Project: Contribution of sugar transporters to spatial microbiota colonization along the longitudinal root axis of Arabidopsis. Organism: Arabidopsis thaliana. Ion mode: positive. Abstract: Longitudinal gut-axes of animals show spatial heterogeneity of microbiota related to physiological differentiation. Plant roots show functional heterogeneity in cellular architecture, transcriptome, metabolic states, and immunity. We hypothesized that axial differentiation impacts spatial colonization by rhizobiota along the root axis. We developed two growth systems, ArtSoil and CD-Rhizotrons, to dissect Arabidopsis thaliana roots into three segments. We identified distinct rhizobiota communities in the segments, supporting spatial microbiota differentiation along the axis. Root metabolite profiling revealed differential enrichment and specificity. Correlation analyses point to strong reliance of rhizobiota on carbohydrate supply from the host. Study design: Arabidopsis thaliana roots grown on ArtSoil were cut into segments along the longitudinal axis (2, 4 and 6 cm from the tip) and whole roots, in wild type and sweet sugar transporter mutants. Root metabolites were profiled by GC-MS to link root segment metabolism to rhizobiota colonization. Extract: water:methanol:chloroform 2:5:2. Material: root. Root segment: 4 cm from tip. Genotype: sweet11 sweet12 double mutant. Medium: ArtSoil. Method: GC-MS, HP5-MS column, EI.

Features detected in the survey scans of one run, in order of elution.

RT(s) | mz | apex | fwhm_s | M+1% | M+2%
369 | 211.0 | 3.4e3 | 1 | - | -
369 | 124.0 | 2.3e3 | 2 | - | -
369 | 266.0 | 2.3e3 | 1 | - | -
369 | 175.9 | 1.7e3 | 2 | - | -
369 | 133.0 | 1.2e4 | 2 | - | -
369 | 189.0 | 1.1e4 | 1 | - | -
369 | 193.0 | 1.1e4 | 1 | 18 | 14
369 | 247.0 | 1.0e4 | 1 | 29 | 29
369 | 280.0 | 7.0e3 | 1 | - | -
369 | 263.0 | 7.0e3 | 1 | - | -
369 | 177.0 | 6.8e3 | 1 | 18 | 28
369 | 265.0 | 6.0e3 | 1 | - | -
369 | 140.0 | 5.7e3 | 1 | - | -
369 | 281.0 | 5.5e3 | 2 | 23 | 15
369 | 205.0 | 3.8e3 | 1 | - | -
369 | 95.9 | 3.3e3 | 2 | - | -
369 | 203.0 | 3.1e3 | 1 | - | -
369 | 145.0 | 2.9e3 | 2 | - | -
369 | 108.0 | 2.7e3 | 2 | - | -
369 | 264.0 | 2.6e3 | 1 | - | -
369 | 162.9 | 2.5e3 | 1 | - | -
369 | 299.0 | 2.4e3 | 1 | 23 | -
369 | 175.0 | 2.2e3 | 2 | - | -
369 | 187.0 | 3.7e3 | 1 | 21 | -
369 | 104.0 | 2.8e3 | 2 | - | -
369 | 256.0 | 1.9e3 | 1 | - | -
370 | 259.0 | 2.8e3 | 1 | 22 | 14
370 | 304.0 | 2.3e3 | 2 | 31 | -
371 | 159.0 | 2.6e3 | 1 | 17 | -
371 | 100.0 | 5.3e3 | 2 | - | -
371 | 116.0 | 3.0e3 | 2 | - | -
371 | 88.9 | 2.1e3 | 2 | - | -
372 | 88.0 | 1.1e4 | 1 | - | -
372 | 101.0 | 5.6e3 | 2 | - | -
372 | 115.0 | 4.1e3 | 2 | - | -
372 | 87.0 | 3.6e3 | 2 | - | -
372 | 175.0 | 2.4e3 | 1 | - | -
372 | 133.0 | 1.6e4 | 1 | - | -
372 | 192.1 | 1.2e4 | 1 | - | -
372 | 193.0 | 5.2e3 | 1 | - | -
